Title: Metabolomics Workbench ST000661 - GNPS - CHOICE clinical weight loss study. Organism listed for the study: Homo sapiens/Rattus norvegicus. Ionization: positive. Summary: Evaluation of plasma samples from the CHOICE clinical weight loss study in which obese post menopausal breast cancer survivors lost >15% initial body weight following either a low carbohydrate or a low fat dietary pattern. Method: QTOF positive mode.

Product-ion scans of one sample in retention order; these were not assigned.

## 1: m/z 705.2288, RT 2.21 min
#MZ	Relative intensity
217.0182	436
455.1354	241
511.1953	759
649.1624	38
705.2297	1000

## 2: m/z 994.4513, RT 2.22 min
#MZ	Relative intensity
321.0357	52
377.0918	216
433.1532	353
489.2159	1000
506.2454	256
865.2930	90
865.3130	40
921.3622	57
921.3946	44
977.4168	90
994.4471	452

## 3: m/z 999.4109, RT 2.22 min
#MZ	Relative intensity
455.1409	146
511.1983	837
996.1754	46
999.4090	1000

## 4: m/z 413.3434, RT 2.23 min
#MZ	Relative intensity
148.8896	95
195.0397	62
232.9844	772
293.0006	1000
295.1962	191
353.0252	293
353.1578	84
413.3406	317

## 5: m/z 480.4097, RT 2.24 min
#MZ	Relative intensity
149.0475	85
184.0699	188
223.0633	1000
265.0172	564
281.0542	503
297.0817	358
339.3011	851
417.3532	566
439.1650	145
439.2463	581
444.4010	438
445.3731	439
463.1268	646
463.3806	149
463.3934	447
480.4073	759

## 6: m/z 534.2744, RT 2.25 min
#MZ	Relative intensity
244.9991	172
321.0248	60
377.0865	142
433.1544	1000
439.1302	71
474.2881	55
489.2094	174
493.2143	421
511.3299	57
534.2736	604

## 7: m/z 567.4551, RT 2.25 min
#MZ	Relative intensity
59.0634	71
290.1051	59
316.1996	124
319.1941	674
394.2168	69
447.2738	147
489.3206	103
507.1868	78
507.2208	340
507.2541	144
507.2742	1000
507.3373	778
509.3012	197
509.3892	118
513.4405	118
514.4238	158
531.4347	107
531.4520	80
532.4492	40
549.3947	462
549.4543	122
567.4636	636

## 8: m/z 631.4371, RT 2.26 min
#MZ	Relative intensity
146.9796	57
314.9817	100
335.1913	72
353.2009	96
395.1977	45
437.1915	130
487.2739	324
511.2104	115
546.3536	1000
571.1897	115
571.2162	376
571.2595	95
584.7307	41
589.2281	41
590.2583	110
613.4126	70
629.3360	57

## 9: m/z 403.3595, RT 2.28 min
#MZ	Relative intensity
59.0655	11
67.0570	10
71.0869	20
81.0747	7
105.0713	22
116.9701	16
119.0826	8
125.0946	33
127.1126	16
195.0436	20
209.0774	144
217.0177	89
240.1117	23
261.2586	35
280.2363	49
313.2303	13
319.1360	52
321.2107	26
323.2225	13
333.2724	53
343.2345	27
362.1825	28
362.2099	42
362.2389	28
403.3555	1000

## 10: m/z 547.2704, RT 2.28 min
#MZ	Relative intensity
59.0630	55
59.0681	75
86.0982	46
146.8796	57
146.9815	356
232.9834	331
324.9076	79
341.3028	198
342.3086	441
427.0136	865
443.3140	74
445.0290	94
487.0295	375
487.2763	270
487.3166	71
488.2814	1000
489.2217	555
506.2205	59
544.6148	41
545.5327	41
547.2694	655

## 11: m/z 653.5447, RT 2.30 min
#MZ	Relative intensity
59.0652	164
184.0734	212
185.0766	58
186.0792	72
217.0142	81
295.1911	279
295.2160	64
296.1980	245
313.2048	53
337.1994	161
375.1911	73
459.2371	139
459.3401	215
512.4067	68
551.4388	159
552.4348	1000
593.1636	91
593.2177	67
593.2934	55
593.4082	954
594.4114	73
611.4283	217
612.3788	111
635.3553	95
635.4196	328
635.4637	57
653.5498	953

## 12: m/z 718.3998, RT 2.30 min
#MZ	Relative intensity
184.0732	302
524.3721	1000
653.4001	43
655.4408	100
658.1467	43
658.2263	114
658.3264	114
677.4299	58
718.4073	350

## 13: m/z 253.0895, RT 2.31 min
#MZ	Relative intensity
59.0639	430
114.9545	43
116.9684	770
134.9797	72
152.9900	43
195.0356	1000
253.0883	83

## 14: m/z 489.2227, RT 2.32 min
#MZ	Relative intensity
148.8866	177
217.0484	19
232.9838	429
294.9885	350
295.1903	23
433.1505	110
489.2206	1000

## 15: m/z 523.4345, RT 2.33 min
#MZ	Relative intensity
184.0696	789
215.1604	100
295.1940	294
295.2078	59
427.0072	141
451.3788	145
463.1762	699
463.2048	221
463.2943	147
469.4051	148
487.4105	151
505.4278	1000

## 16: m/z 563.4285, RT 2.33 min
#MZ	Relative intensity
217.0141	12
283.1837	21
339.2471	230
503.3719	37
545.4001	29
545.4232	52
563.4268	1000

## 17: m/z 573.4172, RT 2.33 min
#MZ	Relative intensity
195.0351	149
453.1844	509
459.3583	127
471.3401	41
513.2021	139
513.3247	142
555.4430	66
573.4138	1000

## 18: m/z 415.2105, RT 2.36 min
#MZ	Relative intensity
295.1987	494
303.0795	195
355.2126	42
374.2126	22
415.2093	1000

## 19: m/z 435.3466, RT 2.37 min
#MZ	Relative intensity
121.1014	38
195.0338	97
229.0029	237
314.9801	339
389.3406	69
435.3408	1000

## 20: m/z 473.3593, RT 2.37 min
#MZ	Relative intensity
116.9680	49
195.0360	766
237.0816	210
279.0950	703
473.3652	1000

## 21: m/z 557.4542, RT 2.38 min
#MZ	Relative intensity
266.9946	16
303.2281	52
429.2596	103
437.2149	125
453.1989	64
521.4290	46
557.4543	1000

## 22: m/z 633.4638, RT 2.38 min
#MZ	Relative intensity
104.1113	231
299.1426	697
439.2791	422
571.1682	482
573.4185	724
573.4292	241
573.4649	724
615.4230	1000
616.1816	250

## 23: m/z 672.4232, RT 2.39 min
#MZ	Relative intensity
133.0838	63
478.2041	277
489.3611	721
613.3577	606
672.4261	1000

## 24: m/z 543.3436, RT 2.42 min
#MZ	Relative intensity
86.0973	15
104.1086	101
162.9488	28
184.0760	11
236.9830	12
240.0987	14
260.9148	14
286.9384	13
290.9362	14
301.9880	10
323.2259	36
341.3059	44
358.6650	11
447.2834	13
459.2304	40
503.2363	18
506.3009	22
506.3644	223
513.8140	29
541.6411	21
543.3457	1000

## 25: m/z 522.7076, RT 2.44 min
#MZ	Relative intensity
184.0744	400
376.3200	149
504.4123	1000

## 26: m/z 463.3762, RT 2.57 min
#MZ	Relative intensity
195.0336	180
403.2116	1000
427.3585	289
463.3785	896

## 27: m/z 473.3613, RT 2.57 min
#MZ	Relative intensity
116.9656	38
152.9850	44
195.0356	409
195.0556	49
279.0932	148
473.3618	1000

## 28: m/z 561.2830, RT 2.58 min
#MZ	Relative intensity
321.2201	23
459.2129	189
459.2433	27
479.1921	28
479.2107	28
520.2318	115
520.2672	277
561.2818	1000

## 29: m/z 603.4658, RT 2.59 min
#MZ	Relative intensity
155.1078	45
195.0346	75
321.2113	1000
543.2078	209
585.2945	87
585.4447	87
603.4587	933

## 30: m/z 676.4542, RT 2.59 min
#MZ	Relative intensity
184.0722	416
195.0369	46
392.0009	22
482.3306	80
616.1542	35
616.1764	507
676.4584	1000

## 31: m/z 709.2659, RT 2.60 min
#MZ	Relative intensity
232.9807	60
324.9076	133
427.0120	750
445.0259	158
709.2672	1000

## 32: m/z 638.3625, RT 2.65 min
#MZ	Relative intensity
337.0243	89
338.0278	48
393.0861	74
394.0902	61
470.1219	55
525.1803	101
526.1833	288
581.2426	178
582.2463	1000

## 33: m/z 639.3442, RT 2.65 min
#MZ	Relative intensity
337.0243	53
338.0267	47
394.0889	52
395.0909	47
526.1826	129
527.1862	251
582.2447	265
583.2484	1000

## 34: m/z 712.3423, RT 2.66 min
#MZ	Relative intensity
393.0801	54
525.1768	133
581.2455	490
582.2350	45
637.3017	1000
637.3438	61
638.3369	118
660.2950	105
712.3354	641

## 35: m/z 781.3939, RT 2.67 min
#MZ	Relative intensity
369.1794	75
659.2864	66
660.2907	191
708.3091	77
721.2979	141
764.3674	1000
781.3990	184

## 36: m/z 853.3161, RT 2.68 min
#MZ	Relative intensity
217.0174	303
659.2849	711
853.3124	1000

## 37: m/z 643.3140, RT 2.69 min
#MZ	Relative intensity
583.2592	1000
587.2736	723
641.2776	84

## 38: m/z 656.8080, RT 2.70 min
#MZ	Relative intensity
337.0249	52
525.1807	59
527.1843	69
581.2433	176
582.2467	97
583.2505	348
637.3057	533
639.3092	1000
656.8123	112

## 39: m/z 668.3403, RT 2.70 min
#MZ	Relative intensity
393.0937	73
496.6779	83
525.1768	241
581.2407	749
637.3002	1000
659.2718	63

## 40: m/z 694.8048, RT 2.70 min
#MZ	Relative intensity
525.1819	116
579.5355	1000
581.2470	136
634.4402	128
637.2995	211
637.3193	57
656.2839	173
665.2797	73
686.2833	221
694.7970	43

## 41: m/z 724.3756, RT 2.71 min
#MZ	Relative intensity
88.0774	122
637.3080	14
724.3763	1000

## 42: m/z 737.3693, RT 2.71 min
#MZ	Relative intensity
59.0712	34
100.1134	199
101.0723	183
101.0817	56
101.1141	67
637.3080	168
656.7769	312
661.3434	57
677.3369	230
735.2737	532
737.3650	1000

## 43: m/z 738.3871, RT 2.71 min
#MZ	Relative intensity
102.0928	108
337.0196	51
525.1797	87
581.2389	215
581.2817	39
637.2700	45
637.3060	625
659.2951	87
678.1497	47
720.2895	43
738.3930	1000

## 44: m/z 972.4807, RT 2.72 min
#MZ	Relative intensity
581.2441	145
637.3064	1000
654.3322	241
972.4820	203

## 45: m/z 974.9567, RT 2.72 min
#MZ	Relative intensity
581.2421	208
637.3062	1000
638.3152	43
654.3311	161
659.2847	645
974.9563	815

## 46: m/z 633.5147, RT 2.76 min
#MZ	Relative intensity
59.0644	204
195.0389	94
267.1182	34
299.1393	57
337.2006	58
353.2038	309
355.2183	183
371.2050	23
439.3076	94
482.2060	26
498.1475	153
513.2127	27
555.1429	42
571.1787	107
573.1594	29
573.2668	107
579.4292	22
615.2693	22
615.4384	274
616.1832	82
631.4329	23
633.5167	1000

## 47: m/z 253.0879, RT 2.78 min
#MZ	Relative intensity
59.0643	390
116.9684	724
134.9786	66
195.0359	1000
253.0903	100

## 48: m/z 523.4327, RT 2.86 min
#MZ	Relative intensity
195.0371	46
363.3212	37
469.4019	240
487.4185	216
505.4266	704
523.4340	1000

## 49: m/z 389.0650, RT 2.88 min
#MZ	Relative intensity
116.9685	351
195.0359	1000
371.0545	245
389.0647	102

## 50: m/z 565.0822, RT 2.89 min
#MZ	Relative intensity
116.9679	44
195.0350	280
268.9500	47
310.9952	48
329.0095	188
371.0527	1000
565.0817	96

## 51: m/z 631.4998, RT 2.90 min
#MZ	Relative intensity
59.0602	184
59.0682	322
195.0378	863
353.1983	449
437.3587	875
437.3903	375
471.2763	130
473.3364	130
511.2328	540
568.3919	142
571.2599	428
571.2928	571
571.3350	1000
613.4307	148
